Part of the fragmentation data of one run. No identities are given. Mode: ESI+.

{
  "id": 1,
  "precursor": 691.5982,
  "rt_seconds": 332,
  "mz_array": [184.0731,185.0763,186.0776,673.5493],
  "intensity_array": [100,34,16,4]
}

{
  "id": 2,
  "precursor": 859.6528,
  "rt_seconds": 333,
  "mz_array": [859.6519,413.2656,469.3650,184.0729],
  "intensity_array": [100,82,12,8]
}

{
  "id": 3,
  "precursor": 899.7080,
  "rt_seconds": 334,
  "mz_array": [453.3887,453.3318,899.7024,187.0353],
  "intensity_array": [100,79,29,5]
}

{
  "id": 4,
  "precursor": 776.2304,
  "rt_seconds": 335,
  "mz_array": [776.2297,371.1016,355.0706,445.1203,429.0884,281.0504,741.1950,341.0185,503.1081,297.0830,223.0650,730.5389,519.1353,184.0745,267.0013,415.0377,299.0599,359.0283,389.1082,149.0452,285.0121],
  "intensity_array": [100,38,37,19,19,14,14,12,12,6,5,5,5,4,4,3,2,2,2,2,2]
}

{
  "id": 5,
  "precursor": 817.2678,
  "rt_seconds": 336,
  "mz_array": [817.2598,59.0632,219.1727,730.5489,220.1791,749.5966,717.4940,233.1835,184.0716,730.5211,786.9640,234.1924,233.1903,234.2018],
  "intensity_array": [100,12,11,5,5,3,3,3,3,3,2,1,1,1]
}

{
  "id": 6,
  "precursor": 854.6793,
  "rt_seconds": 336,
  "mz_array": [391.2841,429.3740,149.0236,279.1594,447.3507,854.6855,167.0343],
  "intensity_array": [100,29,16,8,7,6,5]
}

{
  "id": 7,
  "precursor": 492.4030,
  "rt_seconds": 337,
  "mz_array": [475.2972,102.1286,363.1734,419.2332,307.1122,251.0489,429.3729,492.4016,411.1027,325.2250,451.3073,100.1145],
  "intensity_array": [100,99,68,52,34,20,19,19,17,8,8,5]
}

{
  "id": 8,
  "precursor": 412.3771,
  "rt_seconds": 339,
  "mz_array": [412.3791,156.1366,297.2791,174.1455,114.0934,57.0743,71.0886,249.0773],
  "intensity_array": [100,19,18,2,2,2,1,1]
}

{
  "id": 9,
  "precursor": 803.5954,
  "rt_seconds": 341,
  "mz_array": [219.1747,220.1779,786.5306,221.1809],
  "intensity_array": [100,76,30,19]
}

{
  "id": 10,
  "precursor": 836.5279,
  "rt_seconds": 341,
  "mz_array": [219.1734,184.0719,220.1816,651.5292,651.5479,778.5577,165.0952,778.5146,221.1823,778.5359,801.4937,744.4821,651.5096,620.4600,476.2885],
  "intensity_array": [100,98,83,53,53,42,27,25,21,18,8,8,8,7,7]
}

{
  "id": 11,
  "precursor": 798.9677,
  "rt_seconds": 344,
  "mz_array": [391.2836,184.0741,391.3025,149.0250,507.3831,745.6031,279.1706,763.5872,483.3730,408.3145,261.1541,113.1352,167.0329],
  "intensity_array": [100,81,53,25,23,20,16,15,11,9,9,9,7]
}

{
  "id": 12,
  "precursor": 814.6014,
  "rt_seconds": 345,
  "mz_array": [756.5525,814.6038,184.0736],
  "intensity_array": [100,16,14]
}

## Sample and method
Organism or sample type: Homo sapiens
Study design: Plasma lipidomics of patients with metabolic syndrome across several clinic visits, compared with control subjects. Pooled plasma, experiment pools and lipid standards serve as quality controls.
Clinical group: metabolic syndrome
Material: plasma
Time: visit 4
Study: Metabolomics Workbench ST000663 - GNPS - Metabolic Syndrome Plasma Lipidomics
